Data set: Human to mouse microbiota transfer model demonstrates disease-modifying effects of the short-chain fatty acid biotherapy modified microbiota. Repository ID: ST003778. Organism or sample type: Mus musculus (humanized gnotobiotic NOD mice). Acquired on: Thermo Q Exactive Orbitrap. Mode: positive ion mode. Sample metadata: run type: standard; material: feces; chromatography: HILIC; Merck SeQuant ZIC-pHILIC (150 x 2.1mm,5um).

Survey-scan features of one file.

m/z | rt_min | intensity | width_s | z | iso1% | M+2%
120.066 | 8.61 | 1.2e5 | 19 | - | - | -
372.078 | 8.62 | 6.3e5 | 19 | 1 | 22 | -
268.143 | 8.62 | 4.1e5 | 14 | - | - | -
342.265 | 8.62 | 1.2e5 | 35 | - | - | -
309.087 | 8.62 | 1.1e5 | 26 | - | - | -
340.204 | 8.64 | 1.7e5 | 17 | - | - | -
175.083 | 8.65 | 2.1e5 | 15 | - | - | -
256.166 | 8.65 | 1.6e5 | 46 | - | - | -
472.378 | 8.65 | 1.4e5 | 31 | - | - | -
105.074 | 8.65 | 1.3e5 | 13 | - | - | -
252.109 | 8.65 | 1.2e5 | 27 | - | - | -
147.113 | 8.65 | 1.1e5 | 28 | - | - | -
290.086 | 8.67 | 5.2e5 | 17 | - | - | -
340.303 | 8.67 | 3.3e5 | 51 | - | - | -
212.117 | 8.67 | 2.4e5 | 22 | - | - | -
453.410 | 8.67 | 1.6e5 | 11 | - | - | -
480.195 | 8.67 | 1.3e5 | 21 | - | - | -
136.057 | 8.67 | 1.3e5 | 17 | - | - | -
277.732 | 8.67 | 1.1e5 | 11 | - | - | -
294.101 | 8.68 | 2.8e5 | 16 | - | - | -
212.062 | 8.68 | 2.2e5 | 9 | - | - | -
424.865 | 8.68 | 1.8e5 | 19 | - | - | -
197.065 | 8.68 | 1.4e5 | 10 | - | - | -
442.902 | 8.68 | 1.3e5 | 27 | - | - | -
178.073 | 8.68 | 1.0e5 | 6 | - | - | -
155.034 | 8.70 | 2.4e5 | 11 | - | - | -
212.033 | 8.70 | 1.7e5 | 49 | - | - | -
373.258 | 8.70 | 1.3e5 | 10 | - | - | -
107.967 | 8.70 | 1.1e5 | 22 | - | - | -
100.112 | 8.71 | 1.5e5 | 17 | - | - | -
133.061 | 8.71 | 1.5e5 | 10 | - | - | -
654.830 | 8.71 | 1.3e5 | 11 | - | - | -
155.118 | 8.71 | 1.3e5 | 44 | - | - | -
252.159 | 8.71 | 1.2e5 | 39 | - | - | -
347.095 | 8.73 | 3.1e5 | 35 | - | - | -
88.076 | 8.74 | 2.3e5 | 23 | - | - | -
111.044 | 8.74 | 1.2e5 | 43 | - | - | -
144.066 | 8.76 | 2.2e5 | 49 | - | - | -
146.118 | 8.76 | 1.3e5 | 24 | - | - | -
163.133 | 8.78 | 1.1e5 | 42 | - | - | -
186.039 | 8.79 | 1.7e5 | 17 | - | - | -
360.181 | 8.79 | 1.3e5 | 18 | - | - | -
226.905 | 8.79 | 1.2e5 | 26 | - | - | -
218.065 | 8.81 | 3.9e5 | 16 | - | - | -
196.108 | 8.81 | 2.3e5 | 20 | - | - | -
234.039 | 8.81 | 2.2e5 | 16 | - | - | -
274.936 | 8.81 | 1.5e5 | 24 | - | - | -
250.189 | 8.81 | 1.1e5 | 12 | - | - | -
257.063 | 8.82 | 3.4e5 | 17 | - | - | -
307.213 | 8.82 | 1.1e5 | 19 | - | - | -
462.851 | 8.85 | 2.0e5 | 12 | - | - | -
288.123 | 8.85 | 1.9e5 | 22 | - | - | -
215.139 | 8.85 | 1.5e5 | 16 | - | - | -
213.124 | 8.87 | 1.6e5 | 35 | - | - | -
212.123 | 8.87 | 1.6e5 | 35 | - | - | -
453.410 | 8.87 | 1.3e5 | 7 | - | - | -
182.082 | 8.87 | 1.2e5 | 21 | - | - | -
778.830 | 8.87 | 1.1e5 | 8 | - | - | -
195.066 | 8.87 | 1.0e5 | 33 | - | - | -
212.062 | 8.89 | 2.0e5 | 7 | - | - | -
340.339 | 8.89 | 1.3e5 | 7 | - | - | -
127.087 | 8.89 | 1.3e5 | 35 | - | - | -
130.142 | 8.89 | 1.1e5 | 28 | - | - | -
336.074 | 8.90 | 2.3e5 | 17 | - | - | -
682.520 | 8.90 | 1.2e5 | 41 | - | - | -
472.378 | 8.90 | 1.2e5 | 8 | - | - | -
800.813 | 8.90 | 1.1e5 | 16 | - | - | -
358.918 | 8.92 | 1.7e5 | 29 | - | - | -
240.108 | 8.93 | 5.6e5 | 32 | - | - | -
151.062 | 8.93 | 2.0e5 | 13 | - | - | -
340.294 | 8.93 | 1.8e5 | 10 | - | - | -
130.170 | 8.93 | 1.3e5 | 25 | - | - | -
143.071 | 8.95 | 2.1e5 | 23 | - | - | -
261.038 | 8.95 | 2.0e5 | 19 | - | - | -
225.132 | 8.97 | 1.2e5 | 32 | - | - | -
232.061 | 9.00 | 6.1e5 | 14 | 1 | 17 | -
212.117 | 9.00 | 3.1e5 | 17 | - | - | -
222.098 | 9.00 | 1.5e5 | 25 | - | - | -
100.039 | 9.00 | 1.4e5 | 27 | - | - | -
316.189 | 9.00 | 1.1e5 | 15 | - | - | -
170.093 | 9.01 | 3.5e5 | 15 | - | - | -
212.074 | 9.01 | 2.8e5 | 41 | - | - | -
306.118 | 9.03 | 5.3e5 | 14 | 1 | 17 | -
340.316 | 9.03 | 1.7e5 | 15 | - | - | -
453.278 | 9.03 | 1.7e5 | 9 | - | - | -
208.134 | 9.03 | 1.3e5 | 29 | - | - | -
230.175 | 9.03 | 1.1e5 | 13 | - | - | -
288.108 | 9.05 | 4.8e5 | 19 | - | - | -
182.093 | 9.05 | 4.0e5 | 28 | - | - | -
340.217 | 9.05 | 3.2e5 | 50 | 2 | 42 | -
462.350 | 9.05 | 2.9e5 | 28 | - | - | -
132.102 | 9.06 | 2.3e5 | 11 | - | - | -
362.023 | 9.06 | 1.7e5 | 37 | - | - | -
342.139 | 9.06 | 1.6e5 | 31 | - | - | -
694.847 | 9.06 | 1.6e5 | 27 | - | - | -
402.015 | 9.06 | 1.4e5 | 12 | - | - | -
103.956 | 9.08 | 1.9e5 | 52 | - | - | -
356.857 | 9.08 | 1.4e5 | 9 | - | - | -
113.071 | 9.08 | 1.4e5 | 9 | - | - | -
413.791 | 9.09 | 2.2e5 | 7 | - | - | -
